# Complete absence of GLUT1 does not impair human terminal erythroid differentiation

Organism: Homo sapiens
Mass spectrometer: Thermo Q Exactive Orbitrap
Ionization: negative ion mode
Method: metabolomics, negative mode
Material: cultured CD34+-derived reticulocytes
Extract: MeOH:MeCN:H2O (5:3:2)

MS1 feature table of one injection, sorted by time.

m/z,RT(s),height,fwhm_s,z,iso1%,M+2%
222.915,274,1.3e3,13,-,-,-
158.892,275,1.1e4,5,-,-,-
78.917,275,5.1e3,8,-,-,-
387.097,275,2.0e3,14,-,-,-
83.049,275,1.9e3,3,-,-,-
112.003,275,1.8e3,8,-,-,-
299.044,275,1.4e3,4,-,-,-
71.049,275,1.3e3,9,-,-,-
84.989,275,2.7e4,7,-,-,-
91.020,275,1.5e4,3,-,-,-
80.915,275,4.6e3,7,-,-,-
817.157,275,1.8e3,3,1,76,-
125.096,275,1.6e3,7,-,-,-
141.054,275,1.5e3,7,-,-,-
140.034,275,1.3e3,5,-,-,-
114.933,276,2.4e4,29,-,-,-
87.007,276,1.4e4,7,-,-,-
140.985,276,2.6e3,6,-,-,-
91.028,276,2.0e3,8,-,-,-
131.016,276,1.5e3,6,-,-,-
527.971,276,1.4e3,5,-,-,-
340.796,276,1.3e3,5,-,-,-
274.863,276,2.8e3,38,-,-,-
116.070,276,1.8e3,6,-,-,-
156.990,276,1.7e3,8,-,-,-
236.992,276,1.7e3,10,-,-,-
99.044,276,1.4e3,6,-,-,-
126.055,276,1.3e3,9,-,-,-
641.126,277,1.7e3,11,-,-,-
375.294,277,1.6e3,9,-,-,-
304.940,277,1.6e3,6,-,-,-
201.112,277,1.4e3,6,-,-,-
198.865,278,1.6e3,7,-,-,-
280.957,278,1.9e3,27,-,-,-
200.944,278,1.7e3,6,-,-,-
214.939,278,1.6e3,7,-,-,-
170.045,278,1.6e3,8,-,-,-
186.928,278,1.5e3,3,-,-,-
445.084,278,1.4e3,6,-,-,-
378.922,278,1.4e3,15,-,-,-
242.867,278,1.3e3,6,-,-,-
893.155,279,2.1e3,9,-,-,-
144.065,279,1.9e3,4,-,-,-
210.848,279,1.7e3,3,-,-,-
228.204,279,1.4e3,15,-,-,-
581.140,279,2.7e3,15,-,-,-
116.958,279,1.7e3,16,-,-,-
182.861,279,1.3e3,14,-,-,-
158.892,280,1.0e4,3,-,-,-
508.122,280,1.7e3,13,-,-,-
208.960,280,1.3e3,5,-,-,-
158.081,280,1.8e3,6,-,-,-
156.964,280,1.4e3,5,-,-,-
176.858,281,1.4e3,8,-,-,-
200.889,282,1.7e3,3,-,-,-
320.861,282,1.6e3,8,-,-,-
158.924,282,1.4e3,10,-,-,-
142.948,282,1.2e3,6,-,-,-
227.165,283,1.8e3,3,-,-,-
157.049,283,1.8e3,6,-,-,-
111.044,283,1.6e3,10,-,-,-
151.889,283,1.3e3,5,-,-,-
88.002,283,1.6e3,4,-,-,-
179.902,283,1.5e3,9,-,-,-
315.894,283,1.5e3,3,-,-,-
330.916,283,1.4e3,7,-,-,-
134.972,284,1.2e4,6,-,-,-
118.925,284,8.7e3,6,-,-,-
206.850,284,2.5e3,4,-,-,-
209.849,284,1.6e3,12,-,-,-
186.938,284,1.6e3,9,-,-,-
141.070,284,1.5e3,11,-,-,-
241.181,284,1.3e3,8,-,-,-
416.899,284,1.3e3,4,-,-,-
256.913,284,1.3e3,11,-,-,-
893.156,285,2.0e3,5,-,-,-
134.023,285,1.8e3,23,-,-,-
326.877,285,1.4e3,6,-,-,-
144.073,285,1.3e3,5,-,-,-
162.967,285,1.1e4,6,-,-,-
99.007,285,2.7e3,7,-,-,-
191.107,285,1.9e3,11,-,-,-
668.141,285,1.7e3,3,-,-,-
177.888,285,1.6e3,5,-,-,-
256.854,285,1.5e3,5,-,-,-
210.917,285,1.5e3,6,-,-,-
84.989,286,2.7e4,6,-,-,-
134.972,286,1.3e4,10,-,-,-
91.020,286,1.2e4,18,-,-,-
158.892,286,1.0e4,8,-,-,-
240.064,286,3.2e3,5,-,-,-
113.059,286,2.0e3,21,-,-,-
288.901,286,2.0e3,20,-,-,-
217.853,286,1.9e3,15,-,-,-
115.002,286,1.8e3,7,-,-,-
163.022,286,1.4e3,9,-,-,-
211.133,286,1.4e3,12,-,-,-
200.949,286,1.4e3,10,-,-,-
278.872,286,1.3e3,5,-,-,-
149.060,286,1.6e3,17,-,-,-
176.883,286,1.5e3,16,-,-,-
103.002,287,1.7e3,7,-,-,-
147.027,287,2.1e3,26,-,-,-
91.029,287,2.0e3,8,-,-,-
83.049,287,1.9e3,10,-,-,-
238.884,287,1.7e3,5,-,-,-
110.034,287,1.6e3,10,-,-,-
368.893,287,1.5e3,5,-,-,-
211.999,287,1.2e3,5,-,-,-
71.012,288,5.1e3,12,-,-,-
100.963,288,1.5e3,18,-,-,-
157.049,288,1.5e3,12,-,-,-
207.944,288,1.3e3,10,-,-,-
523.081,288,1.3e3,9,-,-,-
100.924,288,1.3e3,3,-,-,-
90.008,288,1.2e3,5,-,-,-
179.859,288,1.6e3,8,-,-,-
508.122,288,1.6e3,11,-,-,-
170.045,288,1.3e3,9,-,-,-
102.987,289,1.3e3,4,-,-,-
151.050,289,1.3e3,4,-,-,-
176.948,290,1.7e3,12,-,-,-
200.173,290,1.3e3,6,-,-,-
144.922,290,1.5e3,21,-,-,-
312.862,290,1.4e3,6,-,-,-
893.157,291,1.7e3,9,-,-,-
155.946,291,1.6e3,5,-,-,-
197.957,291,1.5e3,10,-,-,-
131.016,291,1.8e3,11,-,-,-
125.096,291,1.4e3,9,-,-,-
97.028,292,1.3e3,7,-,-,-
656.160,293,1.6e3,3,-,-,-
817.158,293,1.4e3,3,-,-,-
231.021,293,1.8e3,5,-,-,-
416.899,293,1.8e3,8,-,-,-
186.063,293,1.6e3,9,-,-,-
288.887,293,1.4e3,24,-,-,-
298.047,293,1.4e3,18,-,-,-
224.032,293,1.4e3,4,-,-,-
209.004,293,1.4e3,3,-,-,-
210.848,293,1.3e3,5,-,-,-
641.126,294,1.8e3,12,-,-,-
153.091,294,1.7e3,9,-,-,-
176.858,294,1.4e3,8,-,-,-
320.861,294,1.4e3,5,-,-,-
126.018,294,1.4e3,4,-,-,-
180.889,294,1.3e3,11,-,-,-
162.967,295,1.1e4,6,-,-,-
211.133,295,1.7e3,8,-,-,-
173.994,295,1.5e3,3,-,-,-
216.017,295,1.4e3,3,-,-,-
278.872,295,1.3e3,4,-,-,-
99.007,295,2.2e3,10,-,-,-
293.176,295,2.0e3,5,-,-,-
805.105,295,1.6e3,5,-,-,-
668.143,295,1.5e3,7,-,-,-
134.972,296,1.1e4,4,-,-,-
299.044,296,1.3e3,4,-,-,-
142.974,297,1.4e3,5,-,-,-
328.984,297,1.3e3,7,-,-,-
84.989,297,3.1e4,12,-,-,-
804.106,298,1.4e3,9,-,-,-
180.889,298,1.2e3,3,-,-,-
